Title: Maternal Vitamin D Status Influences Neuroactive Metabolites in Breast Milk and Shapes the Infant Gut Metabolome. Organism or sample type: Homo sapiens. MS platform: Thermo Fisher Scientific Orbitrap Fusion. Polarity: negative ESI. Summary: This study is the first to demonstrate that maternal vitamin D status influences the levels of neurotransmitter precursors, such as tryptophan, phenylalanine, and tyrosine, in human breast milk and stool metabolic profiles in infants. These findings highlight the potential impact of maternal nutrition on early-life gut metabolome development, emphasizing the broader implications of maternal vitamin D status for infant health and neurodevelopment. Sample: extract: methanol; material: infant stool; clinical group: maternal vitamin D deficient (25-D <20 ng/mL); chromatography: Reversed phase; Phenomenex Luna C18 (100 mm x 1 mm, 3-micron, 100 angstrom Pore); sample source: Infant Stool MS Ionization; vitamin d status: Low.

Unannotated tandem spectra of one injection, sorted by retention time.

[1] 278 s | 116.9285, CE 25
# M/Z  rel_int %
73.0291  100
116.9282  93
99.9255  43
99.0084  10

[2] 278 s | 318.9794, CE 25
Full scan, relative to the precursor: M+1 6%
# M/Z  rel_int %
202.0788  100
168.9893  43
318.9798  29
118.9923  20
202.1012  13
202.1137  4

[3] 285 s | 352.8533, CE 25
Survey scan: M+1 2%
# M/Z  rel_int %
202.0788  100
202.1012  12
202.0499  11
146.9385  5
102.9486  4
202.1144  4
202.0316  3

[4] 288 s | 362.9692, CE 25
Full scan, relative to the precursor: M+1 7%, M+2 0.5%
# M/Z  rel_int %
202.0788  100
168.9893  18
318.9797  13
202.1009  10
202.0443  5
118.9922  5
202.1077  5

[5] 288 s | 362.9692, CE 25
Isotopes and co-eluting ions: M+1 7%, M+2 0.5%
# M/Z  rel_int %
202.0788  100
168.9893  11
202.1012  11
318.9802  9
202.1073  5
202.8871  4

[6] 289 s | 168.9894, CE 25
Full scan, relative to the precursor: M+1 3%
# M/Z  rel_int %
168.9893  100
150.9353  7
150.9415  5
57.0706  4

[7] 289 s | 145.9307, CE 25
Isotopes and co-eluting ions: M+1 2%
# M/Z  rel_int %
87.0084  100
85.0291  93
57.0343  37
58.9585  37
109.0517  35
129.0189  34
99.9256  34
102.9486  33
90.0501  32

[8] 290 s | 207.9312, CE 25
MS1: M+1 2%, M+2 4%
# M/Z  rel_int %
202.0788  100
202.1010  8
101.9407  8
117.9357  5
202.1075  5
145.9309  3

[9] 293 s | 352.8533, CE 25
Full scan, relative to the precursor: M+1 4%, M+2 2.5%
# M/Z  rel_int %
202.0788  100
202.1011  10
202.0500  7
146.9384  6
102.9485  4
202.1074  4
218.8686  3

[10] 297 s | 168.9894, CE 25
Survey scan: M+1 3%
# M/Z  rel_int %
168.9893  100
58.0392  4
54.0303  4
64.9418  3

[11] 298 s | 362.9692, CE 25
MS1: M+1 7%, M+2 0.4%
# M/Z  rel_int %
202.0788  100
318.9801  17
168.9893  16
202.1013  11
202.0504  7
118.9924  6
202.1075  4

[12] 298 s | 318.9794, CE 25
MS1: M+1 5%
# M/Z  rel_int %
202.0788  100
168.9893  47
318.9798  35
118.9924  19
202.0959  13
202.1010  11
202.1075  7

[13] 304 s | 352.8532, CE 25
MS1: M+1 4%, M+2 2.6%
# M/Z  rel_int %
202.0788  100
146.9384  9
202.1012  9
102.9485  8
174.8785  5
202.1079  5
218.8685  4
190.9284  4

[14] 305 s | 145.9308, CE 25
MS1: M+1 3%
# M/Z  rel_int %
101.0605  100
100.9334  75
102.0557  68
86.1021  43
64.9351  43
87.0088  40

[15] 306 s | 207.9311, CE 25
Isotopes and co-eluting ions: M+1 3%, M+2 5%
# M/Z  rel_int %
202.0788  100
101.9406  11
202.0504  9
202.1011  9
145.9305  7
117.9355  4
202.8877  4

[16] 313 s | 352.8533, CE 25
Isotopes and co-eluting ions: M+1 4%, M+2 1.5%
# M/Z  rel_int %
202.0788  100
202.1011  10
146.9384  8
102.9485  7
202.0505  6
174.8786  5
202.1074  4
202.0385  4
218.8686  3
118.9435  3

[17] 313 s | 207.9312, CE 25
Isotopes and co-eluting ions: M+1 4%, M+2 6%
# M/Z  rel_int %
202.0788  100
202.1011  11
101.9407  9
202.0504  8
145.9305  8
202.1075  4
117.9355  4

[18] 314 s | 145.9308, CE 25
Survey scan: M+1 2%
# M/Z  rel_int %
100.9334  100
83.0499  60
69.9085  39

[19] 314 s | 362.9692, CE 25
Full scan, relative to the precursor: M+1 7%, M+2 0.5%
# M/Z  rel_int %
202.0788  100
168.9893  17
318.9799  14
202.1011  11
202.0500  9
118.9923  6
202.1143  4

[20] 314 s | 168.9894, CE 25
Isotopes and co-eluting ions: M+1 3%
# M/Z  rel_int %
168.9893  100
132.1406  4
155.1311  4
156.0589  4
98.0983  4
63.0533  4
128.9774  4

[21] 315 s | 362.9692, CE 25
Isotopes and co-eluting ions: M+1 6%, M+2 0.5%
# M/Z  rel_int %
202.0788  100
168.9894  11
318.9799  9
202.1013  9
202.1075  5
118.9923  4

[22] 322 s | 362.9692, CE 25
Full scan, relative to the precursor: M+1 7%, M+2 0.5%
# M/Z  rel_int %
202.0788  100
168.9894  13
202.1010  9
318.9799  8
202.0436  6
202.1077  5
118.9924  3

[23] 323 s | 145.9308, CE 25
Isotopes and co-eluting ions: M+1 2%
# M/Z  rel_int %
101.0606  100
100.9333  73
71.0841  64
99.9256  59
102.8654  59

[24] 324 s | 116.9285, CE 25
# M/Z  rel_int %
116.9282  100
99.9255  47
73.0291  8

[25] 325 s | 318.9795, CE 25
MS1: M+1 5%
# M/Z  rel_int %
202.0788  100
168.9894  46
318.9796  30
118.9924  20
202.1010  10
202.0433  5
202.1075  4

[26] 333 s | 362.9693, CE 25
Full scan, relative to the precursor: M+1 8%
# M/Z  rel_int %
202.0788  100
168.9892  12
318.9800  12
202.1012  12
202.0499  9
118.9924  4
202.1138  3

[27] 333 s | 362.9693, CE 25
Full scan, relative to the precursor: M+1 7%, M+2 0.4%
# M/Z  rel_int %
202.0788  100
168.9893  12
202.1011  10
318.9800  9
202.0504  6
202.1074  4
202.1135  3

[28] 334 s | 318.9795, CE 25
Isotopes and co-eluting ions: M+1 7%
# M/Z  rel_int %
202.0788  100
168.9893  48
318.9800  34
118.9923  19
202.1010  10
202.0498  9

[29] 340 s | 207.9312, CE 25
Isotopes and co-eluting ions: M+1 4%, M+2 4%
# M/Z  rel_int %
202.0788  100
202.1011  10
101.9407  8
202.1075  5
145.9306  5
202.8877  4
117.9356  4

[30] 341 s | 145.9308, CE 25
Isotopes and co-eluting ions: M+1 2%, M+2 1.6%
# M/Z  rel_int %
100.9334  100
83.0499  49
91.9134  41

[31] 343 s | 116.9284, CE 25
# M/Z  rel_int %
116.9282  100
99.9255  49
73.0291  11
100.9256  10

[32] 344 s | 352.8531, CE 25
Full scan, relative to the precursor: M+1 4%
# M/Z  rel_int %
202.0788  100
146.9384  11
202.1011  9
102.9484  7
202.0504  7
218.8685  5
202.1074  4
174.8787  4
190.9285  4
202.1136  3

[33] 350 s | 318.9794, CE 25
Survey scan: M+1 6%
# M/Z  rel_int %
202.0788  100
168.9893  46
318.9796  31
118.9924  18
202.1011  12
202.1075  5

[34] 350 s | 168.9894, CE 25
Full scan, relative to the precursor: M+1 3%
# M/Z  rel_int %
168.9893  100
129.1565  4
88.8999  4
116.1021  3

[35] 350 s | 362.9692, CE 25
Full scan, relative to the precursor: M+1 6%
# M/Z  rel_int %
202.0788  100
168.9893  15
318.9799  15
202.1013  9
202.1075  5
118.9923  5

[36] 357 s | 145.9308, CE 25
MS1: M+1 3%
# M/Z  rel_int %
102.9484  100
58.9585  79
87.0530  65
132.0069  61

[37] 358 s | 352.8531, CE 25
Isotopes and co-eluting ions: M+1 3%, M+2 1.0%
# M/Z  rel_int %
202.0788  100
146.9385  12
202.1011  10
102.9485  7
174.8787  5
218.8682  5
190.9285  4
202.1079  4
202.8887  3
202.1134  3

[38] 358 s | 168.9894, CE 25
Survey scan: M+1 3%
# M/Z  rel_int %
168.9893  100
67.0130  4
52.9648  4
110.0138  4
137.8714  3

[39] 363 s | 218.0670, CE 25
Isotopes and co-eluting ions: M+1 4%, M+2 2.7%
# M/Z  rel_int %
202.0788  100
202.1011  10
202.1075  5
128.0352  5

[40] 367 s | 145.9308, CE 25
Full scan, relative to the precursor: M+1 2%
# M/Z  rel_int %
101.0604  100
100.9333  54
115.0438  39
83.0589  37
89.0251  35
120.8745  34

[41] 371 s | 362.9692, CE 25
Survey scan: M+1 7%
# M/Z  rel_int %
202.0788  100
168.9894  10
202.1013  10
318.9800  9
202.0499  8
118.9922  4
202.8878  3
202.1139  3

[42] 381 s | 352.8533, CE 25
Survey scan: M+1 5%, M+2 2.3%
# M/Z  rel_int %
202.0788  100
202.1010  10
146.9385  9
202.0504  8
102.9485  6
174.8787  4
202.1075  4
218.8686  3

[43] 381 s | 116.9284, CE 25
# M/Z  rel_int %
116.9282  100
99.9255  49
73.0291  8

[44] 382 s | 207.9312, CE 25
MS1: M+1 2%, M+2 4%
# M/Z  rel_int %
202.0788  100
202.1010  10
145.9306  6
101.9406  6
202.1075  5
201.0715  5
117.9355  4

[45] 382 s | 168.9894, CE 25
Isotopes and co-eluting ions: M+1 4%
# M/Z  rel_int %
168.9893  100
154.7112  5
53.6979  4
90.9907  4
66.0521  4
127.3277  4

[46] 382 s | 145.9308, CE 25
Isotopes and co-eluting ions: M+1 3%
# M/Z  rel_int %
83.0498  100
100.9332  84
101.0607  64
142.9438  48

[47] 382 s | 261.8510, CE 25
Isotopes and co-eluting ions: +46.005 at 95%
# M/Z  rel_int %
202.0788  100
202.1011  9
173.8715  8
202.0504  7
99.9255  4
202.1075  4
83.9304  3

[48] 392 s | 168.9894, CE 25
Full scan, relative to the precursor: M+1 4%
# M/Z  rel_int %
168.9893  100
86.8679  5
159.1241  5
55.0569  4

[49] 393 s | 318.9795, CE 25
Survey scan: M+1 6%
# M/Z  rel_int %
202.0788  100
168.9893  48
318.9798  27
118.9923  17
202.1012  13
202.0447  4

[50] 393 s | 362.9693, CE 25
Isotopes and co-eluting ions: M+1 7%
# M/Z  rel_int %
202.0788  100
168.9893  10
318.9799  9
202.1013  9
202.0499  7
202.1073  4
118.9922  3

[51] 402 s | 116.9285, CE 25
# M/Z  rel_int %
116.9282  100
99.9255  49
73.0291  12
100.9256  7
59.0135  2
99.0087  2

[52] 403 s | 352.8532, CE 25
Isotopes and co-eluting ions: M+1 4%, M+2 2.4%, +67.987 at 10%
# M/Z  rel_int %
202.0788  100
202.1011  11
146.9385  9
202.0502  8
102.9485  7
218.8685  6
174.8787  5
202.1135  4
202.1078  3

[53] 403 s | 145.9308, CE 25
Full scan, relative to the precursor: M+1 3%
# M/Z  rel_int %
101.0604  100
83.0499  72
100.9332  65
74.0907  43
99.9256  42
98.9254  42

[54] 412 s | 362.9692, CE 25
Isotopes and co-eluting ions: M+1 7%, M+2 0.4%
# M/Z  rel_int %
202.0788  100
168.9893  15
318.9798  14
202.1013  10
118.9922  5
202.1136  3
202.0382  3

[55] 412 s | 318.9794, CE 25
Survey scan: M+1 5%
# M/Z  rel_int %
202.0788  100
168.9893  41
318.9797  33
118.9923  14
202.1012  11
202.1075  5
202.8878  4

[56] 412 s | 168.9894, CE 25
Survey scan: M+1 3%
# M/Z  rel_int %
168.9893  100
150.9374  5
111.0365  4
104.9975  4

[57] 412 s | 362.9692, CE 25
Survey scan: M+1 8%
# M/Z  rel_int %
202.0788  100
168.9893  13
318.9799  12
202.1012  11
202.0501  7
118.9923  5
202.1137  3

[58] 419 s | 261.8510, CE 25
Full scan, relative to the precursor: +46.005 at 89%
# M/Z  rel_int %
202.0788  100
202.1010  10
173.8710  8
202.0443  6
99.9255  5
202.1075  4
191.8818  4

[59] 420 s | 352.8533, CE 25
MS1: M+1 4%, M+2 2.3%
# M/Z  rel_int %
202.0788  100
146.9384  11
202.1010  10
102.9484  6
202.0435  6
174.8788  5
202.1075  4
218.8684  4
190.9286  3

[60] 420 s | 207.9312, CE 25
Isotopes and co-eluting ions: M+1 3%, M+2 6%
# M/Z  rel_int %
202.0788  100
202.1012  12
101.9407  9
145.9307  6
202.1075  4
150.9416  3
117.9355  3
